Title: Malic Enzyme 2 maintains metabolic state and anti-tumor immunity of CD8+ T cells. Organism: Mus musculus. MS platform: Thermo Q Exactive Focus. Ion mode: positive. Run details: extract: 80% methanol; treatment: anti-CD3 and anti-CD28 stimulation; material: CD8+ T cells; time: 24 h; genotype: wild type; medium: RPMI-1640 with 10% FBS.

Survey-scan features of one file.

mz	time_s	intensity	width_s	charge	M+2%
380.941	844	2.5e5	7	-	-
424.913	844	2.0e5	7	-	-
310.908	844	1.9e5	8	-	-
418.896	844	1.8e5	7	-	-
404.930	844	1.8e5	6	-	-
209.948	844	1.7e5	7	-	-
170.092	844	1.4e5	10	-	-
195.981	844	1.4e5	8	-	-
348.864	844	1.2e5	8	-	-
231.938	845	1.4e6	11	-	-
418.905	845	9.4e5	7	-	-
211.954	845	8.3e5	11	-	-
553.168	845	7.2e5	4	-	-
135.048	845	6.1e5	10	-	-
269.968	845	5.8e5	8	-	-
184.073	845	4.7e5	6	-	-
440.887	845	4.1e5	7	-	-
216.035	845	3.0e5	8	-	-
456.861	845	3.0e5	8	-	-
205.086	845	2.8e5	178	-	-
181.961	845	2.4e5	13	-	-
250.974	845	2.3e5	8	-	-
233.936	845	2.1e5	8	-	-
143.036	845	1.9e5	30	-	-
291.951	845	1.5e5	8	-	-
227.958	845	1.5e5	7	-	-
253.991	845	1.5e5	8	-	-
104.107	847	1.9e6	7	-	-
287.905	847	6.8e5	13	-	-
230.922	847	5.9e5	6	-	-
356.078	847	3.9e5	6	-	-
369.850	847	3.9e5	11	-	-
307.924	847	3.8e5	11	-	-
236.992	847	3.5e5	6	-	-
278.955	847	3.5e5	31	-	-
139.123	847	2.3e5	53	-	-
394.043	847	2.2e5	6	-	-
403.826	847	1.8e5	10	-	-
353.876	847	1.6e5	7	-	-
289.903	847	1.5e5	11	-	-
458.859	847	1.4e5	7	-	-
417.921	847	1.3e5	7	-	-
496.854	847	1.3e5	7	-	-
220.913	847	1.3e5	10	-	-
327.008	847	1.2e5	10	-	-
371.848	847	1.2e5	6	-	-
303.879	848	9.6e5	13	-	-
210.960	848	2.4e5	13	-	-
246.928	848	2.3e5	17	-	-
136.936	848	1.5e5	7	-	-
277.104	848	1.3e5	11	-	-
237.944	848	1.0e5	6	-	-
96.928	850	1.6e6	8	-	-
198.052	850	5.3e5	7	-	-
101.060	850	5.2e5	7	-	-
345.084	850	4.8e5	7	-	-
376.932	850	2.4e5	14	-	-
334.922	850	2.3e5	14	-	-
441.791	850	1.8e5	8	-	-
387.822	850	1.6e5	7	-	-
210.940	850	1.6e5	16	-	-
345.889	850	1.4e5	14	-	-
399.013	851	1.6e6	6	-	-
146.165	851	1.5e6	7	-	-
291.975	851	1.5e6	6	-	-
188.176	851	1.0e6	72	-	-
436.969	851	7.3e5	8	-	-
323.102	851	4.8e5	8	-	-
156.149	851	4.5e5	21	-	-
84.081	851	4.1e5	24	-	-
383.039	851	3.3e5	6	-	-
159.168	851	2.8e5	25	-	-
355.091	851	2.7e5	7	-	-
420.995	851	2.6e5	6	-	-
288.065	851	2.5e5	6	-	-
254.917	851	2.1e5	19	-	-
425.817	851	2.1e5	7	-	-
268.878	851	2.0e5	6	-	-
438.967	851	2.0e5	6	-	-
474.925	851	1.8e5	6	-	-
393.047	851	1.6e5	7	-	-
198.089	851	1.5e5	7	-	-
338.806	851	1.4e5	7	-	-
220.910	851	1.3e5	16	-	-
276.880	851	1.2e5	13	-	-
646.045	853	1.9e6	6	1	-
684.001	853	1.1e6	6	1	-
89.107	853	6.3e5	25	-	-
721.956	853	5.5e5	6	-	-
385.824	853	4.2e5	15	-	-
442.965	853	3.7e5	6	-	-
176.103	853	1.3e5	6	-	-
414.734	853	1.3e5	8	-	-
438.723	853	1.2e5	10	-	-
474.909	853	1.1e5	10	-	-
348.070	854	5.6e5	10	-	-
176.870	854	2.6e5	7	-	-
638.701	854	1.7e5	6	-	-
98.096	854	1.6e5	6	-	-
166.054	854	1.0e5	7	-	-
